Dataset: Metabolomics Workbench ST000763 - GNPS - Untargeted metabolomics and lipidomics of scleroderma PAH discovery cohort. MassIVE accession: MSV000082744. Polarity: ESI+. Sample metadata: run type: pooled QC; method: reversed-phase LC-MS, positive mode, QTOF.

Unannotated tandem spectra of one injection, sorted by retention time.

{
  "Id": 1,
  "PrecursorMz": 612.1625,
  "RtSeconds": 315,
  "mz": [207.0323, 223.0635, 248.9907, 265.0190, 266.9990, 281.0512, 297.0826, 299.0617, 353.9593, 355.0712, 371.1035, 373.0787, 577.1392, 595.1373, 612.1652],
  "int": [133, 287, 10, 22, 67, 1000, 564, 92, 10, 931, 77, 85, 12, 269, 749]
}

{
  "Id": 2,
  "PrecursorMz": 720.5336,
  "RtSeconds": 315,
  "mz": [100.1128, 184.0736, 262.2526, 280.2628, 313.1469, 415.1812, 461.7930, 500.4767, 500.4982, 518.4938, 558.5078, 616.1904, 621.3441, 680.4404, 690.9951, 720.5320],
  "int": [30, 42, 14, 10, 10, 8, 14, 46, 10, 62, 13, 18, 829, 14, 71, 1000]
}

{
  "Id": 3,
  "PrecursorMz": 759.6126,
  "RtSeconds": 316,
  "mz": [184.0735, 683.5503, 701.5595, 759.6024],
  "int": [239, 10, 1000, 291]
}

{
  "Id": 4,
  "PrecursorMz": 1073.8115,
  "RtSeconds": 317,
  "mz": [540.4750, 541.4750, 643.3288, 664.4669, 707.5912, 723.5378, 724.5433, 1070.3937, 1073.8198],
  "int": [52, 10, 63, 182, 12, 1000, 123, 29, 864]
}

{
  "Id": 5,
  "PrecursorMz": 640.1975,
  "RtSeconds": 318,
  "mz": [177.1260, 363.1774, 454.1348, 455.1400, 511.1975, 566.2621, 567.2324, 567.2570, 595.3504, 622.3113, 622.3530, 623.3463, 640.1946],
  "int": [15, 12, 18, 13, 118, 12, 25, 44, 29, 66, 80, 1000, 638]
}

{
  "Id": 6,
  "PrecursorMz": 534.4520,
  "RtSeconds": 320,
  "mz": [88.0765, 88.1132, 106.0873, 165.0903, 205.1233, 264.2605, 397.0458, 427.1070, 429.3723, 439.1330, 489.5827, 493.2107, 493.2295, 517.4120, 534.4513],
  "int": [14, 86, 179, 107, 7, 5, 10, 5, 23, 18, 11, 34, 11, 12, 1000]
}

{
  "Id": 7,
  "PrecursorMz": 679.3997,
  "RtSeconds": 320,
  "mz": [59.0636, 184.0732, 185.0779, 186.0760, 618.1655, 619.1764, 621.3498, 677.2161, 679.3931],
  "int": [51, 121, 36, 20, 5, 45, 42, 5, 1000]
}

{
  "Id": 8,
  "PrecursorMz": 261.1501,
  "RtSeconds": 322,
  "mz": [54.9910, 98.9757, 99.0404, 99.9798, 140.0028, 141.0036, 141.0157, 159.0262, 160.0380, 177.0801, 200.0726, 201.0070, 201.0330, 201.0593, 201.1061, 202.1051, 220.0620, 261.1500],
  "int": [160, 1000, 64, 108, 427, 192, 77, 108, 163, 29, 61, 92, 30, 198, 61, 92, 32, 417]
}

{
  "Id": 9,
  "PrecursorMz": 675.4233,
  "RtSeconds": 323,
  "mz": [184.0733, 615.1783, 616.1702, 617.1815, 657.5264, 658.4283, 675.4224],
  "int": [230, 44, 20, 60, 6, 7, 1000]
}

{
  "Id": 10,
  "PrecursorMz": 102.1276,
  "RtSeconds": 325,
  "mz": [58.0683, 60.0479, 60.0846, 72.0812, 74.0988, 84.0867, 102.1294],
  "int": [41, 538, 307, 17, 29, 6, 1000]
}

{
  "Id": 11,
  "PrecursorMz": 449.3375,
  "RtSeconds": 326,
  "mz": [57.0718, 59.0628, 84.0885, 141.1647, 149.0243, 150.0258, 151.0261, 165.0903, 166.0943, 206.1172, 350.3415, 403.3618, 431.3821, 449.3401],
  "int": [5, 453, 7, 9, 9, 14, 5, 22, 15, 5, 42, 7, 228, 1000]
}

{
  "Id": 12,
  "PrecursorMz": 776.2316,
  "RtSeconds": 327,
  "mz": [207.0318, 223.0638, 266.9996, 281.0518, 297.0828, 341.0182, 355.0702, 371.1013, 389.1113, 415.0358, 429.0888, 445.1200, 503.1075, 519.1387, 593.4476, 717.4439, 741.1945, 776.2301],
  "int": [54, 166, 143, 428, 184, 353, 782, 995, 80, 78, 558, 594, 417, 152, 40, 45, 416, 1000]
}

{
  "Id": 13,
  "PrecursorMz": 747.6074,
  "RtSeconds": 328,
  "mz": [184.0725, 491.3601, 575.5093, 689.5577, 712.5030, 729.5743, 741.5578, 742.5500, 747.5980],
  "int": [391, 12, 31, 539, 6, 34, 9, 16, 1000]
}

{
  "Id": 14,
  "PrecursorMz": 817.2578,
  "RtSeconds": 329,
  "mz": [59.0631, 179.1072, 184.0743, 219.1740, 220.1807, 233.1931, 470.2300, 582.3448, 632.3306, 688.3846, 730.5349, 744.4532, 752.5217, 759.5657, 800.5300, 817.2564],
  "int": [94, 21, 45, 47, 7, 7, 15, 5, 13, 11, 403, 12, 9, 7, 40, 1000]
}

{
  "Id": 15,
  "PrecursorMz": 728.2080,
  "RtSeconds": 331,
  "mz": [125.0017, 166.0601, 184.0731, 185.0770, 710.5688, 725.5618],
  "int": [24, 20, 1000, 128, 51, 28]
}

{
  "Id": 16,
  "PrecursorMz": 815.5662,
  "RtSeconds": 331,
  "mz": [184.0723, 219.1751, 233.1894, 503.3218, 602.5146, 609.2761, 626.5213, 632.4674, 730.5409, 732.5381, 752.5459, 756.4803, 757.5051, 757.5414, 783.5757, 798.5320, 804.5616, 815.5665],
  "int": [76, 249, 109, 18, 17, 53, 147, 44, 38, 53, 29, 23, 24, 165, 16, 80, 15, 1000]
}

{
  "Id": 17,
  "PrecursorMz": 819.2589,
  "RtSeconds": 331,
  "mz": [59.0630, 179.1005, 184.0725, 219.1772, 220.1793, 429.2466, 591.2320, 616.1652, 616.1876, 730.5403, 731.5430, 732.5458, 732.5896, 753.5177, 760.4352, 801.5272, 802.5370, 819.2625],
  "int": [49, 31, 90, 48, 27, 40, 28, 72, 117, 38, 185, 486, 42, 98, 70, 29, 107, 1000]
}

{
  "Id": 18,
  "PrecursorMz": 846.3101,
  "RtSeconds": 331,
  "mz": [88.1102, 179.1052, 184.0727, 219.1748, 220.1838, 502.3047, 663.4902, 717.4574, 730.5364, 730.5517, 731.5507, 752.5238, 759.5869, 764.5109, 777.5189, 811.2524, 826.5457, 846.3046],
  "int": [215, 307, 529, 611, 204, 411, 708, 245, 929, 620, 372, 503, 505, 380, 895, 392, 922, 1000]
}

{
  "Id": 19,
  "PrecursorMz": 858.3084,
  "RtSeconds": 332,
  "mz": [59.0648, 184.0805, 427.2541, 460.9536, 534.9866, 573.3133, 593.4637, 596.9843, 624.4938, 685.0428, 685.0744, 717.4558, 730.5272, 776.5200, 800.5460, 823.1083, 848.5553, 858.3038],
  "int": [149, 61, 179, 59, 113, 108, 60, 50, 230, 302, 86, 66, 176, 308, 87, 47, 72, 1000]
}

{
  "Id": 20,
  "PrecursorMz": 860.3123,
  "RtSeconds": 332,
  "mz": [369.1794, 413.2544, 518.4970, 536.5095, 598.9708, 675.5352, 687.0403, 687.0651, 731.3511, 743.4600, 752.5289, 787.4084, 802.5377, 815.4354, 816.5118, 842.5906, 843.4716, 860.3112],
  "int": [38, 34, 124, 48, 32, 52, 68, 35, 35, 58, 63, 148, 72, 102, 61, 101, 1000, 158]
}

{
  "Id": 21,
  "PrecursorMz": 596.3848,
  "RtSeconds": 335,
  "mz": [327.0767, 369.3474, 383.1401, 439.2031, 443.1350, 495.2646, 551.3283, 594.4732, 596.3866],
  "int": [52, 13, 91, 366, 7, 325, 572, 11, 1000]
}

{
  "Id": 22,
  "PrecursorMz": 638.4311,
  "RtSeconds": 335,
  "mz": [88.1134, 223.0530, 271.2047, 279.1169, 335.1795, 453.1192, 509.1872, 551.3274, 565.2480, 621.3105, 638.4327],
  "int": [259, 6, 9, 11, 14, 19, 57, 8, 42, 303, 1000]
}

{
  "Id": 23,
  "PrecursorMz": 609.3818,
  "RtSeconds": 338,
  "mz": [59.0635, 135.0796, 363.1625, 412.3994, 490.4000, 592.4587, 609.3794],
  "int": [107, 5, 121, 27, 10, 11, 1000]
}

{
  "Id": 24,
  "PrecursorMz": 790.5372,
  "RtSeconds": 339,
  "mz": [184.0733, 219.1737, 595.4697, 601.5189, 605.5440, 607.4672, 619.4664, 703.5720, 719.4591, 731.4632, 732.5446, 743.4349, 743.4653, 755.5551, 773.5341, 778.5360, 779.5287, 790.5325],
  "int": [97, 13, 18, 112, 12, 27, 22, 276, 30, 25, 99, 11, 16, 23, 22, 190, 16, 1000]
}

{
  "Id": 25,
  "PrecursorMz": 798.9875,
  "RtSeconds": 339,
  "mz": [135.0603, 149.0185, 184.0735, 219.1882, 261.1530, 391.2821, 502.3268, 613.4976, 613.5247, 626.1007, 704.0905, 778.5371, 798.9904],
  "int": [256, 122, 1000, 67, 73, 664, 101, 124, 807, 75, 120, 42, 128]
}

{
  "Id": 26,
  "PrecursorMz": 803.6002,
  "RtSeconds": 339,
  "mz": [184.0726, 203.1424, 204.1463, 219.1741, 220.1775, 221.1806, 620.4728, 674.4038, 729.4651, 730.4672, 744.4650, 785.5285, 786.5322, 800.9956],
  "int": [17, 25, 18, 1000, 866, 277, 60, 13, 11, 66, 67, 12, 431, 22]
}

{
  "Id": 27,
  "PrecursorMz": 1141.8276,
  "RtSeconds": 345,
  "mz": [666.4828, 703.5614, 703.5829, 704.5770, 719.4542, 725.5369, 725.5588, 726.5623, 778.5225, 780.5356, 802.5258, 830.5383, 852.5408, 1111.8101, 1141.8199],
  "int": [42, 83, 39, 49, 35, 243, 119, 87, 130, 36, 155, 46, 19, 56, 1000]
}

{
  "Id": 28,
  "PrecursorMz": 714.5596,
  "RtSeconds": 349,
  "mz": [124.9988, 184.0724, 502.4948, 520.5027, 542.4906, 543.5005, 573.4888, 599.5004, 666.4818, 667.4947, 697.4764, 703.5733, 704.5814],
  "int": [11, 422, 13, 20, 195, 17, 669, 35, 362, 13, 16, 1000, 82]
}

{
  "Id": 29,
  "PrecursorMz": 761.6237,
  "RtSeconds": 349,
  "mz": [184.0734, 703.5744],
  "int": [249, 1000]
}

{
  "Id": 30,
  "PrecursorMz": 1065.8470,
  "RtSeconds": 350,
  "mz": [184.0691, 542.4896, 666.4645, 703.5757, 704.5750, 725.5541, 726.5579, 781.5538, 782.5729, 783.5912, 784.5476, 805.5458, 1065.8467],
  "int": [112, 60, 67, 1000, 45, 557, 74, 11, 74, 42, 21, 16, 424]
}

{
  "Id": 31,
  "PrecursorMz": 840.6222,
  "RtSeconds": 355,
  "mz": [184.0730, 782.5676],
  "int": [122, 1000]
}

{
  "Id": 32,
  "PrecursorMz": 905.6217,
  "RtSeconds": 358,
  "mz": [341.3040, 342.3082, 627.5322, 628.5369, 888.5673],
  "int": [33, 25, 187, 1000, 222]
}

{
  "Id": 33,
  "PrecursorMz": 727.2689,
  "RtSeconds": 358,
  "mz": [146.9811, 184.0750, 522.5248, 542.4936, 543.4902, 544.5050, 585.4907, 586.4873, 667.4838, 668.4980, 725.5612],
  "int": [38, 30, 27, 32, 36, 500, 22, 113, 40, 1000, 25]
}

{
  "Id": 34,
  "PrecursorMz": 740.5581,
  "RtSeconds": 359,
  "mz": [184.0729, 263.2357, 306.2774, 557.5090, 599.5014, 681.4993, 725.5532, 740.5484],
  "int": [134, 6, 6, 25, 579, 47, 7, 1000]
}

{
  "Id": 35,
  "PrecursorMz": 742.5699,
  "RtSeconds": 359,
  "mz": [184.0738, 185.0761, 569.5079, 599.5038, 600.5059, 601.5093, 683.4777, 692.4861, 693.5170, 728.5704, 729.5901, 730.5933, 731.5817, 732.5475, 733.5444, 733.5688, 736.5695, 742.5589],
  "int": [100, 25, 13, 32, 37, 269, 18, 21, 16, 10, 39, 41, 9, 37, 21, 26, 11, 1000]
}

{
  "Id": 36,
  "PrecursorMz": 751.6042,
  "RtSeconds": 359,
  "mz": [568.5067, 692.4979, 749.1802],
  "int": [618, 1000, 22]
}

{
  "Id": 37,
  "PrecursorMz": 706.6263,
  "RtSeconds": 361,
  "mz": [86.0974, 124.9999, 184.0731, 185.0762, 688.5852, 704.3394],
  "int": [15, 32, 1000, 259, 13, 26]
}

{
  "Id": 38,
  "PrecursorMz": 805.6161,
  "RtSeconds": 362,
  "mz": [184.0734, 621.4836, 622.4890, 645.4852, 732.5519, 745.4715, 746.4797, 769.4786, 782.5721, 783.5635, 787.6008, 805.6199],
  "int": [266, 7, 18, 8, 7, 8, 27, 5, 41, 6, 6, 1000]
}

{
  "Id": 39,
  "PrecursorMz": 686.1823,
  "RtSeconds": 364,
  "mz": [207.0312, 223.0632, 265.0193, 266.9990, 281.0510, 297.0815, 341.0189, 355.0702, 371.1010, 373.0813, 429.0888, 445.1155, 447.0993, 669.1564, 686.1805],
  "int": [48, 122, 7, 55, 252, 107, 45, 603, 358, 43, 138, 10, 20, 40, 1000]
}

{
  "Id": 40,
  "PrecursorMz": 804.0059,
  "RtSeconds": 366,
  "mz": [146.9816, 184.0731, 185.0776, 313.2696, 599.4951, 603.5352, 621.4827, 745.4766, 758.5692, 782.5641, 783.5721, 784.5746, 802.0226],
  "int": [16, 501, 60, 10, 36, 12, 457, 426, 77, 1000, 996, 418, 14]
}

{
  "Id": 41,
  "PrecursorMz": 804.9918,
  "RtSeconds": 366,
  "mz": [146.9804, 184.0736, 313.2729, 489.2371, 548.3205, 599.5045, 621.4828, 622.4874, 717.5872, 745.4738, 746.4766, 759.5658, 780.5454, 782.5677, 783.5682, 784.5689, 785.5693, 801.9749],
  "int": [47, 182, 34, 31, 27, 80, 1000, 145, 128, 827, 129, 59, 35, 107, 161, 122, 40, 31]
}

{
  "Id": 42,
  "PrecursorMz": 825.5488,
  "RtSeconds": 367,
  "mz": [184.0712, 185.0721, 226.0879, 478.3397, 526.2983, 640.5319, 642.5523, 766.5005, 766.5402, 766.5801, 767.5718, 782.5494, 783.5614, 784.5638, 805.5381, 808.5748, 809.0154, 809.5253],
  "int": [900, 125, 53, 211, 60, 155, 61, 115, 145, 121, 1000, 73, 214, 221, 199, 75, 124, 100]
}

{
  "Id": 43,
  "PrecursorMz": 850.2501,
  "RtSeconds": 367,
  "mz": [207.0327, 221.0834, 223.0640, 266.9987, 281.0508, 297.0818, 341.0174, 355.0700, 371.1012, 415.0360, 429.0880, 445.1197, 463.1287, 503.1065, 519.1375, 577.1249, 815.2119, 850.2488],
  "int": [13, 18, 43, 52, 121, 43, 130, 494, 367, 22, 184, 225, 13, 71, 43, 34, 196, 1000]
}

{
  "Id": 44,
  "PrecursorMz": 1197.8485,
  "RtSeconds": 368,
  "mz": [184.0716, 758.5571, 758.5819, 780.5479, 781.5538, 782.5682, 783.5715, 804.5446, 805.5533, 806.5653, 807.5360, 830.5757, 831.5646, 832.5821, 833.6058, 854.5545, 854.5927, 1197.8344],
  "int": [152, 130, 137, 158, 86, 1000, 552, 282, 258, 178, 110, 96, 59, 171, 74, 183, 110, 395]
}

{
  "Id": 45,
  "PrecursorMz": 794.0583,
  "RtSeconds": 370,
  "mz": [124.9991, 184.0737, 185.0749, 186.0798, 478.3280, 496.3413, 621.4830, 621.5042, 622.4904, 745.4466, 745.4844, 746.4965, 782.5709, 783.5726, 784.5697, 784.5978, 794.0471, 794.0696],
  "int": [30, 727, 87, 30, 31, 41, 88, 45, 103, 40, 154, 47, 1000, 672, 43, 52, 84, 47]
}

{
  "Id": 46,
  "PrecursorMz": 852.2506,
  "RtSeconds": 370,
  "mz": [267.0015, 281.0506, 283.0600, 341.0147, 343.0178, 355.0726, 356.0748, 357.0638, 371.0946, 372.0994, 373.1047, 429.0912, 431.0876, 446.1155, 447.1103, 503.1217, 817.2036, 852.2426],
  "int": [30, 33, 30, 53, 61, 187, 117, 172, 80, 98, 111, 31, 67, 49, 67, 26, 187, 1000]
}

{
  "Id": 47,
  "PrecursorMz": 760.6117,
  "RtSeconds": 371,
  "mz": [86.0980, 125.0006, 184.0734, 185.0761, 186.0778, 497.3431, 498.3455, 577.5085, 758.1471],
  "int": [32, 77, 1000, 566, 331, 23, 21, 16, 112]
}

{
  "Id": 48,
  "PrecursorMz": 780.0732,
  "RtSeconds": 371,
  "mz": [146.9822, 184.0734, 185.0756, 575.5032, 597.4825, 721.4764, 758.5641, 759.5719, 760.5718, 761.5808],
  "int": [15, 451, 55, 44, 207, 283, 704, 1000, 548, 14]
}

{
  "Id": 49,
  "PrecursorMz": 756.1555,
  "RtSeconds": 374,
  "mz": [124.9996, 184.0733, 185.0791, 575.5086, 731.6147, 738.5886, 753.5893],
  "int": [26, 1000, 96, 34, 45, 30, 44]
}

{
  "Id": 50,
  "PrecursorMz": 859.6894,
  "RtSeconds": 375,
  "mz": [184.0732, 185.0763, 758.5679, 759.5688, 760.5707],
  "int": [558, 55, 1000, 102, 64]
}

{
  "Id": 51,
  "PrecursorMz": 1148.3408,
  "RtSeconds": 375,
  "mz": [184.0732, 597.4706, 597.4818, 597.5057, 721.4622, 721.4937, 746.5594, 758.5679, 759.5768, 780.5524, 781.5483, 784.5895, 1148.3392],
  "int": [73, 13, 11, 18, 11, 76, 21, 900, 79, 1000, 54, 46, 389]
}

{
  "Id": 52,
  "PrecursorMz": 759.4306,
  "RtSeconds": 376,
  "mz": [86.0978, 125.0003, 184.0730, 185.0756, 496.3412, 497.3432, 576.5063, 757.1467],
  "int": [32, 76, 1000, 430, 24, 30, 18, 112]
}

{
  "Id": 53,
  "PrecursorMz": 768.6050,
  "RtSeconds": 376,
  "mz": [184.0732, 185.0750, 579.5344, 581.5413, 583.5463, 585.4887, 599.5022, 627.5320, 709.4791, 751.5446, 758.5706, 759.5721, 760.5807, 761.5814],
  "int": [543, 26, 1000, 24, 20, 22, 47, 20, 35, 86, 51, 97, 108, 31]
}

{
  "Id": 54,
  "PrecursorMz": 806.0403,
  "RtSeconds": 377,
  "mz": [124.9999, 146.9813, 184.0732, 185.0764, 601.5142, 622.4883, 623.5010, 747.4922, 758.5661, 780.5501, 781.5383, 784.5829, 785.5852, 786.5917, 803.9965],
  "int": [10, 20, 777, 47, 40, 11, 228, 299, 11, 20, 15, 734, 1000, 492, 14]
}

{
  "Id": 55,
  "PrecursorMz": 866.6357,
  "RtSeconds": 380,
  "mz": [184.0736, 605.5534, 606.5517, 808.5848, 866.6337],
  "int": [102, 12, 62, 1000, 313]
}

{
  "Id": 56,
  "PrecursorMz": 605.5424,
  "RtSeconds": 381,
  "mz": [95.0855, 117.0114, 265.2477, 267.2629, 309.2316, 311.2689, 312.2538, 337.2689, 427.2395, 427.2531, 428.2520, 554.2947, 570.3224, 575.2889, 575.3099, 588.3265, 588.4830, 605.5482],
  "int": [8, 12, 9, 7, 8, 6, 8, 6, 6, 36, 109, 5, 16, 11, 16, 6, 34, 1000]
}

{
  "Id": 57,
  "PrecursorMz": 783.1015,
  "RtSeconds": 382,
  "mz": [86.0971, 125.0002, 184.0732, 185.0756, 758.5637, 759.5676, 780.5563, 781.5470],
  "int": [15, 29, 1000, 51, 56, 44, 47, 45]
}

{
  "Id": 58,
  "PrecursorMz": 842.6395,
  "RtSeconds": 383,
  "mz": [184.0732, 657.5743, 784.5836, 842.6324],
  "int": [110, 25, 1000, 227]
}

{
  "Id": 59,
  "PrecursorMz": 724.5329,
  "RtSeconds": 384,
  "mz": [219.1736, 220.1765, 335.2581, 337.2734, 339.2835, 361.2738, 363.2918, 364.2634, 388.2608, 390.2774, 458.2621, 460.2803, 583.5079, 609.5251, 706.5143, 707.5090, 724.5255],
  "int": [8, 9, 111, 107, 6, 14, 12, 8, 61, 51, 6, 9, 309, 5, 12, 6, 1000]
}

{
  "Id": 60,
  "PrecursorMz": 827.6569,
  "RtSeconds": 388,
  "mz": [184.0725, 185.0776, 186.0799, 463.3279, 465.3466, 611.5316, 628.5328, 642.5555, 742.5644, 768.5779, 769.5846, 809.6489, 810.5532, 810.5853, 827.6580],
  "int": [183, 6, 6, 59, 10, 6, 6, 6, 6, 25, 149, 28, 8, 9, 1000]
}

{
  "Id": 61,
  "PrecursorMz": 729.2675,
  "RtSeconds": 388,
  "mz": [125.0011, 184.0737, 614.5713],
  "int": [129, 1000, 156]
}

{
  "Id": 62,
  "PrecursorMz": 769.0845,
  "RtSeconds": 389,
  "mz": [86.0974, 124.9989, 184.0734, 185.0771, 186.0774, 579.5350, 580.5389, 626.5153, 627.5213, 731.6048, 734.5708, 735.5709, 736.5847, 742.5756, 743.5748, 753.5883],
  "int": [15, 39, 1000, 118, 45, 24, 16, 15, 33, 38, 43, 42, 19, 17, 17, 39]
}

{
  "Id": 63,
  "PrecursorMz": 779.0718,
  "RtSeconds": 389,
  "mz": [184.0728, 580.5383, 637.5198, 638.5228, 731.6085, 732.6301, 742.5620, 743.5806, 744.5714, 765.5540, 766.5766, 767.5795, 768.5790, 769.6042, 772.5818, 773.5762, 773.6133, 774.5905],
  "int": [610, 145, 771, 1000, 174, 251, 233, 295, 107, 138, 257, 247, 649, 99, 520, 755, 149, 179]
}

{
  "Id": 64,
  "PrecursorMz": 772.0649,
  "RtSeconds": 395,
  "mz": [124.9992, 146.9812, 184.0730, 185.0754, 186.0778, 504.3410, 577.5145, 578.5204, 599.4984, 600.5097, 723.4941, 724.4941, 760.5820, 761.5870, 762.5903, 763.6023, 766.5659, 772.0723],
  "int": [21, 21, 915, 86, 39, 29, 45, 31, 98, 64, 172, 124, 1000, 902, 27, 12, 18, 350]
}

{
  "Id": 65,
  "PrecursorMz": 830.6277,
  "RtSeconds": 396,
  "mz": [184.0750, 185.0761, 219.1729, 602.5115, 631.5686, 647.4942, 655.5750, 667.6568, 689.5434, 742.5795, 743.5744, 747.5762, 771.4752, 772.5836, 792.0256, 813.5645],
  "int": [1000, 135, 97, 54, 69, 203, 35, 28, 29, 65, 112, 67, 129, 531, 54, 226]
}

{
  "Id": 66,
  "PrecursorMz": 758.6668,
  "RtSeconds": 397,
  "mz": [86.0975, 125.0005, 184.0732, 185.0763, 740.6140, 756.1981],
  "int": [14, 34, 1000, 231, 68, 36]
}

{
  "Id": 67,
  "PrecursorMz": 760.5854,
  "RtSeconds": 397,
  "mz": [86.0973, 124.9995, 166.0627, 184.0718, 184.8571, 184.9640, 185.0637, 185.1669, 478.3275, 496.3382, 504.3439, 577.5171, 758.1577, 760.5787],
  "int": [13, 31, 6, 252, 25, 11, 25, 12, 7, 27, 10, 10, 73, 1000]
}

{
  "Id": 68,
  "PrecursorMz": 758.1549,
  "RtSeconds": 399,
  "mz": [124.9994, 184.0735, 185.0762],
  "int": [25, 1000, 50]
}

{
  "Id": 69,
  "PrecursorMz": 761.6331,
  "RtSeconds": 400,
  "mz": [86.0978, 125.0000, 184.0724, 184.8558, 184.9611, 185.0749, 496.3383, 497.3432, 505.3486, 578.5224, 759.1592],
  "int": [44, 101, 1000, 25, 53, 409, 32, 42, 20, 27, 175]
}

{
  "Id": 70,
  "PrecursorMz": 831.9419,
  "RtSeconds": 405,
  "mz": [184.0737, 185.0793, 341.3054, 627.5287, 628.5401, 648.5785, 649.5231, 772.5652, 773.5102, 773.5389, 786.5817, 786.5972, 810.6007, 810.6577, 811.5967, 811.6357, 812.6009, 812.6328],
  "int": [533, 63, 91, 61, 55, 83, 906, 182, 627, 140, 46, 61, 1000, 70, 510, 108, 113, 93]
}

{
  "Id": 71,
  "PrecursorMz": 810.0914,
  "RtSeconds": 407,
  "mz": [86.0979, 124.9997, 184.0731, 524.3663, 786.5974, 787.6033, 808.0134, 808.5822, 810.0892],
  "int": [14, 42, 1000, 22, 28, 29, 64, 34, 13]
}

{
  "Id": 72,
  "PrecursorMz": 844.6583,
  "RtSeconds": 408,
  "mz": [184.0736, 786.5999],
  "int": [129, 1000]
}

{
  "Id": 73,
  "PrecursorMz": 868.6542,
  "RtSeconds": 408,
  "mz": [184.0736, 810.5975, 868.6471],
  "int": [103, 1000, 295]
}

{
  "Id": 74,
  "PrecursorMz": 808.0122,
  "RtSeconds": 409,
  "mz": [184.0737, 185.0775, 603.5381, 625.5152, 749.5051, 786.5970, 787.6041, 788.6064],
  "int": [401, 44, 15, 59, 80, 739, 1000, 413]
}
